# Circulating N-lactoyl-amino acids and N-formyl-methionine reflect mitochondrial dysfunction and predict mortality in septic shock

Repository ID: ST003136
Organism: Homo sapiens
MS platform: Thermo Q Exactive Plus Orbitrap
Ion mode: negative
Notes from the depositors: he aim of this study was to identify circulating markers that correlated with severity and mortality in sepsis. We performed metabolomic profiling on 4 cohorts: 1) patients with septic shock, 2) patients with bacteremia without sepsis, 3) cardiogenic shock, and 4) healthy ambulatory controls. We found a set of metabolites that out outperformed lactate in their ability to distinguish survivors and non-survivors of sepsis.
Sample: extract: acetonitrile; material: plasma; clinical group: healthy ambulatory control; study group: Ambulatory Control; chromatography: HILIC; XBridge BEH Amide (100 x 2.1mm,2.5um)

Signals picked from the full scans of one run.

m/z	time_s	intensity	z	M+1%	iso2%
688.997	542	9.0e4	1	33	-
605.895	542	3.8e4	-	-	-
191.039	542	3.7e4	-	-	-
191.034	542	3.6e4	-	-	-
786.974	542	3.2e4	-	-	-
501.910	542	3.0e4	-	-	-
291.099	542	2.8e4	-	-	-
625.971	542	2.8e4	-	-	-
293.088	544	6.3e4	-	-	-
194.027	544	2.9e4	-	-	-
116.929	545	5.7e5	-	-	-
88.988	545	2.9e5	-	-	-
485.936	545	1.0e5	-	-	-
346.000	546	4.7e5	-	-	-
658.068	546	2.8e4	-	-	-
830.938	546	2.8e4	-	-	-
292.087	549	3.9e5	-	-	-
97.041	549	2.2e5	-	-	-
710.979	549	7.9e4	1	33	-
464.957	549	4.0e4	-	-	-
190.990	549	3.0e4	-	-	-
425.998	550	2.9e5	-	-	-
96.960	550	1.9e5	-	-	-
343.003	550	1.6e5	-	-	-
508.001	550	9.5e4	-	-	-
112.040	550	8.4e4	-	-	-
372.970	550	6.2e4	-	-	-
479.928	550	3.5e4	-	-	-
233.155	550	2.7e4	-	-	-
190.036	551	4.2e5	-	-	-
808.956	551	3.5e4	-	-	-
119.035	552	7.2e5	-	-	-
463.954	552	2.4e5	-	-	-
86.001	552	4.8e4	-	-	-
343.973	554	1.8e5	-	-	-
465.991	554	6.9e4	-	-	-
103.920	554	4.2e4	-	-	-
88.988	555	3.1e5	-	-	-
226.976	555	2.8e4	-	-	-
273.891	556	7.2e4	-	-	-
504.012	556	3.0e4	-	-	-
94.981	557	4.6e5	-	-	-
75.009	557	2.4e5	-	-	-
461.965	557	1.2e5	1	23	-
143.916	557	1.2e5	-	-	-
191.109	557	5.5e4	-	-	-
567.939	559	5.5e4	-	-	-
343.782	559	4.3e4	-	-	-
191.039	559	4.2e4	-	-	-
427.001	559	4.2e4	-	-	-
541.931	559	2.9e4	-	-	-
344.213	559	2.8e4	-	-	-
91.030	560	2.1e5	-	-	-
543.968	560	5.5e4	-	-	-
190.932	560	5.4e4	-	-	-
191.012	561	1.4e5	-	-	-
300.005	561	9.0e4	-	-	-
82.954	561	5.3e4	-	-	-
191.106	564	3.6e4	-	-	-
75.009	565	2.3e5	-	-	-
116.929	568	7.1e5	-	-	-
73.030	571	5.2e5	-	-	-
98.949	571	4.4e4	-	-	-
191.049	571	2.9e4	-	-	-
78.959	573	6.0e5	-	-	-
191.011	573	1.4e5	-	-	-
116.983	573	2.7e4	-	-	-
191.039	574	2.8e4	-	-	-
74.025	575	7.8e4	-	-	-
94.981	577	5.2e5	-	-	-
116.929	578	7.6e5	-	-	-
200.986	587	1.8e5	-	-	-
100.986	600	1.8e5	-	-	-
387.026	607	3.2e4	-	-	-
276.950	609	4.5e4	-	-	-
260.976	622	2.7e5	-	-	-
345.015	622	4.8e4	-	-	-
263.013	623	1.0e5	-	-	-
344.959	623	3.5e4	-	-	-
286.974	628	4.8e4	-	-	-
302.948	628	3.3e4	-	-	-
172.951	630	2.8e4	-	-	-
278.987	631	2.8e4	-	-	-
278.001	633	4.1e4	-	-	-
410.988	633	2.7e4	-	-	-
282.958	645	2.0e5	-	-	-
91.030	645	1.8e5	-	-	-
298.932	645	1.3e5	-	-	-
328.984	645	6.0e4	-	-	-
278.932	646	6.5e4	-	-	-
247.990	648	5.0e4	-	-	-
340.923	649	2.8e4	-	-	-
380.935	656	5.8e4	-	-	-
122.025	656	4.9e4	-	-	-
342.979	657	2.7e4	-	-	-
446.964	658	3.1e4	-	-	-
294.906	658	2.9e4	-	-	-
223.020	663	1.6e5	-	-	-
191.108	667	2.9e4	-	-	-
364.961	673	8.5e4	-	-	-
191.032	676	2.8e4	-	-	-
198.984	679	4.6e4	-	-	-
305.023	680	8.1e4	-	-	-
176.936	680	6.8e4	-	-	-
122.025	682	5.4e4	-	-	-
216.929	684	1.7e5	-	-	-
178.973	686	6.6e5	1	3	-
198.918	687	4.7e4	-	-	-
360.935	687	4.3e4	-	-	-
194.946	691	1.3e5	-	-	-
122.025	691	5.3e4	-	-	-
191.108	691	3.0e4	-	-	-
256.950	695	6.6e4	-	-	-
336.888	695	4.3e4	-	-	-
172.950	699	2.8e4	-	-	-
191.011	700	7.5e4	-	-	-
254.913	701	4.9e4	-	-	-
78.959	706	4.9e5	-	-	-
172.951	708	2.8e4	-	-	-
276.895	710	4.8e4	-	-	-
191.011	714	7.4e4	-	-	-
176.944	714	2.9e4	-	-	-
174.947	716	6.6e5	-	-	-
103.040	716	4.5e5	-	-	-
234.914	716	1.5e5	-	-	-
91.030	716	1.4e5	-	-	-
175.947	716	3.8e4	-	-	-
91.030	720	1.3e5	-	-	-
253.924	726	2.7e4	-	-	-
172.950	727	2.7e4	-	-	-
246.950	731	8.1e4	-	-	-
252.924	735	2.6e5	-	-	-
191.013	739	5.7e4	-	-	-
350.861	739	5.6e4	1	28	-
196.895	746	3.5e4	-	-	-
91.030	748	1.3e5	-	-	-
191.011	751	6.5e4	-	-	-
312.891	752	7.2e4	-	-	-
172.950	752	3.0e4	-	-	-
91.030	783	1.1e5	-	-	-
172.950	783	3.5e4	-	-	-
91.030	792	1.2e5	-	-	-
172.951	806	3.6e4	-	-	-
174.947	809	4.9e5	-	-	-
91.030	811	1.2e5	-	-	-
191.012	815	4.0e4	-	-	-
191.013	817	4.0e4	-	-	-
255.881	818	4.5e4	-	-	-
351.869	818	3.1e4	-	-	-
174.947	819	5.2e5	-	-	-
91.030	819	1.4e5	-	-	-
172.951	819	4.3e4	-	-	-
330.902	821	6.7e4	-	-	-
273.891	823	1.2e5	-	-	-
236.971	823	4.0e4	-	-	-
173.957	825	6.0e5	-	-	-
91.030	830	1.3e5	-	-	-
172.951	836	4.6e4	-	-	-
234.976	838	1.7e5	-	-	-
173.957	839	6.8e5	-	-	-
130.061	843	3.9e4	-	-	-
246.958	844	3.8e4	-	-	-
293.176	846	4.0e5	1	18	-
467.141	847	7.5e4	1	29	-
91.030	848	2.6e5	-	-	-
122.025	848	7.0e4	-	-	-
222.968	848	6.2e4	-	-	-
220.971	850	1.4e5	-	-	-
185.155	850	3.1e4	-	-	-
213.186	851	3.4e4	-	-	-
265.148	852	1.6e5	-	-	-
227.202	852	1.4e5	-	-	-
297.244	852	4.7e4	-	-	-
271.228	852	4.2e4	-	-	-
105.047	852	2.8e4	-	-	-
325.184	853	2.4e5	-	-	-
311.169	853	1.9e5	-	-	-
241.217	853	7.6e4	-	-	-
299.259	853	4.5e4	-	-	-
118.041	855	1.8e5	-	-	-
130.041	855	1.3e5	-	-	-
120.057	855	1.1e5	-	-	-
339.200	855	9.8e4	-	-	-
281.249	855	8.9e4	-	-	-
144.057	855	8.1e4	-	-	-
132.057	855	6.7e4	-	-	-
116.025	855	6.3e4	-	-	-
269.249	855	6.0e4	-	-	-
91.030	856	4.5e5	-	-	-
352.213	856	1.2e5	1	24	-
134.047	856	8.5e4	-	-	-
235.122	856	5.4e4	-	-	-
156.057	856	4.7e4	-	-	-
221.155	856	4.0e4	-	-	-
181.052	856	3.4e4	-	-	-
285.990	857	1.2e5	-	-	-
142.041	857	8.1e4	-	-	-
168.981	857	8.0e4	-	-	-
252.979	857	7.6e4	-	-	-
228.005	857	6.6e4	-	-	-
